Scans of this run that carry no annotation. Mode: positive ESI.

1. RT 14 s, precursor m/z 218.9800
strong (>30%): 82.9450 159.0505 177.0609
medium (5-30%): 62.9821 86.9930 90.9766
weak (<5%): 87.9768 98.9753 202.0561 203.0400

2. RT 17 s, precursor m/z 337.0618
strong (>30%): 337.0615
medium (5-30%): 132.0031 138.0525 175.0454 203.0766 204.0243 217.0562 221.0873 247.0665 279.0560

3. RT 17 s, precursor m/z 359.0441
strong (>30%): 269.0482 359.0436
medium (5-30%): 62.9821 132.0032 199.9905 204.0243 255.0325 257.0480 287.0586 301.0379

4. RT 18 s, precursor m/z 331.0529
strong (>30%): 56.9652 225.0546 243.0649 287.0544 331.0514
medium (5-30%): 164.0228 199.0750 261.0760 269.0440 305.0647

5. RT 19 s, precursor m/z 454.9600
strong (>30%): 80.9479 396.9907 418.9809
medium (5-30%): 96.9219 199.9901 287.0541 331.0450
weak (<5%): 125.9264 216.0139 266.8201

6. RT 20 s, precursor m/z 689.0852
strong (>30%): 315.0790 353.0352
medium (5-30%): 396.9960
weak (<5%): 174.7955 182.0423 316.0822 322.2243 331.0539 337.0627 360.7200

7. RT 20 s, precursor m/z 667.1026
strong (>30%): 315.0791 375.0117
medium (5-30%): 331.0531 376.0139
weak (<5%): 91.9138 182.0420 303.0268 316.0831 331.0179 353.0301

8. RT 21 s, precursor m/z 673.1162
strong (>30%): 315.0792 337.0616
medium (5-30%): 204.0243 381.0247
weak (<5%): 199.9908 203.0765 217.0564 279.0575 338.0664 487.8541

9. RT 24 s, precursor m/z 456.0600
strong (>30%): 287.0546 331.0445
medium (5-30%): 199.0755 225.0548 243.0656 269.0447 305.0655 332.0468 349.0547
weak (<5%): 261.0760

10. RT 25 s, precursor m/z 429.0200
strong (>30%): 136.0618 287.0549 331.0447
medium (5-30%): 56.9653 137.0656 225.0551 243.0657 261.0763 269.0450 305.0656

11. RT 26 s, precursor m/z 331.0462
strong (>30%): 56.9653 225.0549 243.0652 269.0444 287.0548 305.0654 331.0497
medium (5-30%): 164.0231 199.0754 261.0755

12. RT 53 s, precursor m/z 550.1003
strong (>30%): 188.0706 205.0976
medium (5-30%): 75.0988 146.0600 190.1072 241.0367 273.2095

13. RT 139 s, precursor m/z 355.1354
strong (>30%): 355.1362
medium (5-30%): 190.1230 191.9826 277.3295

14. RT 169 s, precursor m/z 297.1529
strong (>30%): 237.1209 297.1556
medium (5-30%): 83.0221 194.1152 250.9372
weak (<5%): 119.8817

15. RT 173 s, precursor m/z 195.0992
strong (>30%): 58.0656 113.9638 135.0440
medium (5-30%): 131.9741 136.0472 195.1013
weak (<5%): 107.0489 145.0282 178.2100

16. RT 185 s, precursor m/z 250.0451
strong (>30%): 232.1695 250.0452
medium (5-30%): 88.9146 111.8463 153.1276 211.0695

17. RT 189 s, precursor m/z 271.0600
strong (>30%): 271.0603
medium (5-30%): 122.9868 131.0163 171.0627 177.1900

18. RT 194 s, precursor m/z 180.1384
strong (>30%): 180.1379
medium (5-30%): 56.9652 116.0019 116.9718 134.0122 156.9694 175.0282
weak (<5%): 97.9914 122.8461 126.8951

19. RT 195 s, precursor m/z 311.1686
strong (>30%): 251.1362 311.1687
medium (5-30%): 208.1317
weak (<5%): 75.0774 83.0218 275.2635

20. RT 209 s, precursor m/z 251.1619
strong (>30%): 251.1611
weak (<5%): 86.9815 217.2781

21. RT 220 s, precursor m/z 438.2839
strong (>30%): 438.2852
medium (5-30%): 178.9964 274.2154 297.7885 331.1397 369.3434 430.8089
weak (<5%): 54.9494

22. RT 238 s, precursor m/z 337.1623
strong (>30%): 337.1617
medium (5-30%): 80.9480 85.0283 125.9546

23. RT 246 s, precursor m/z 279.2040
strong (>30%): 279.2038
medium (5-30%): 80.9480
weak (<5%): 61.0013 90.9769 118.9736 171.8591 190.9669

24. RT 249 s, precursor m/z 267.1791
strong (>30%): 267.1788
medium (5-30%): 83.0217 207.1467
weak (<5%): 208.1504

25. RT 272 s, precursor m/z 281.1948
strong (>30%): 281.1948
medium (5-30%): 83.0219 221.1631
weak (<5%): 63.0946 84.9601

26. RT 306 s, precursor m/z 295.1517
strong (>30%): 295.1513
medium (5-30%): 145.1523 277.2159

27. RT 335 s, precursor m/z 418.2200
strong (>30%): 119.0854 120.0887
medium (5-30%): 121.0924 140.0375
weak (<5%): 134.8831 142.0561

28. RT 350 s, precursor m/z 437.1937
strong (>30%): 437.1931
medium (5-30%): 140.0377 296.7912 303.1233 306.2565

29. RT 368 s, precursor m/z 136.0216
strong (>30%): 136.0216
weak (<5%): 67.0546 81.0700 91.0541 93.0697 95.0853 95.9835 107.0858 109.0648 109.0761

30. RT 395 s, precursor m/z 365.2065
strong (>30%): 365.2061
medium (5-30%): 62.9821 253.0805 347.1964
weak (<5%): 77.9687 116.9922 170.8873 172.0473 178.0663 225.0861

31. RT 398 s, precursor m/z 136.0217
strong (>30%): 136.0215
weak (<5%): 68.9078 70.9705 81.0702 91.0545 93.0700 95.0856 109.0761

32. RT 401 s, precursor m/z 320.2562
strong (>30%): 320.2572
medium (5-30%): 61.0923 72.9664 104.8656 165.9707 290.8115

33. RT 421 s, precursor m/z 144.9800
strong (>30%): 121.9661
medium (5-30%): 62.9294 103.9555
weak (<5%): 80.9392 122.9698 144.9821

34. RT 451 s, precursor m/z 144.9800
strong (>30%): 121.9661
medium (5-30%): 62.9294 103.9555
weak (<5%): 122.9697 144.9821

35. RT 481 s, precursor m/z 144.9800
strong (>30%): 121.9661
medium (5-30%): 62.9295 103.9555
weak (<5%): 122.9700 144.9821

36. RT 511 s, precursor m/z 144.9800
strong (>30%): 121.9661
medium (5-30%): 62.9295 103.9556
weak (<5%): 122.9699 144.9821

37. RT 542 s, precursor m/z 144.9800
strong (>30%): 121.9661
medium (5-30%): 62.9294 103.9555
weak (<5%): 80.9395 122.9698 144.9821

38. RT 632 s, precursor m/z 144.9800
strong (>30%): 121.9661
medium (5-30%): 62.9295 103.9556
weak (<5%): 120.9650 144.9816

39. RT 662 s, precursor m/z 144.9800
strong (>30%): 121.9661
medium (5-30%): 62.9295 103.9554
weak (<5%): 122.9639 144.9816

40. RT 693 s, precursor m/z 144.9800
strong (>30%): 121.9661
medium (5-30%): 62.9294 103.9555
weak (<5%): 144.9822

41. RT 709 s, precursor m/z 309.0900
strong (>30%): 268.0616
medium (5-30%): 90.9766 227.0353 228.0191 229.0141 309.0902
weak (<5%): 121.9664 186.9924 210.0089 269.0636

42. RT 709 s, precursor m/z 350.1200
strong (>30%): 268.0614 309.0883
medium (5-30%): 227.0357
weak (<5%): 53.0042 63.9509 229.0143 269.0641 275.7008

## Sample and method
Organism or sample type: Mus musculus
MS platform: Q Exactive
Preparation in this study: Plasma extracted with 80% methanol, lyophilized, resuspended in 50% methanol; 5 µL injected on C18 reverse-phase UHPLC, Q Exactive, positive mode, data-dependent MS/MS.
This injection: latitude and longitude as deposited: 40.10 N, 107.25 W; method: C18 reverse phase, positive mode, Q Exactive; strain: C57BL/6N; treatment: heat-killed Mycobacterium vaccae immunization; social defeat: yes; setting: chronic disruption of rhythms; time: day 64; material: blood plasma
Study: ONR Primary - plasma
MassIVE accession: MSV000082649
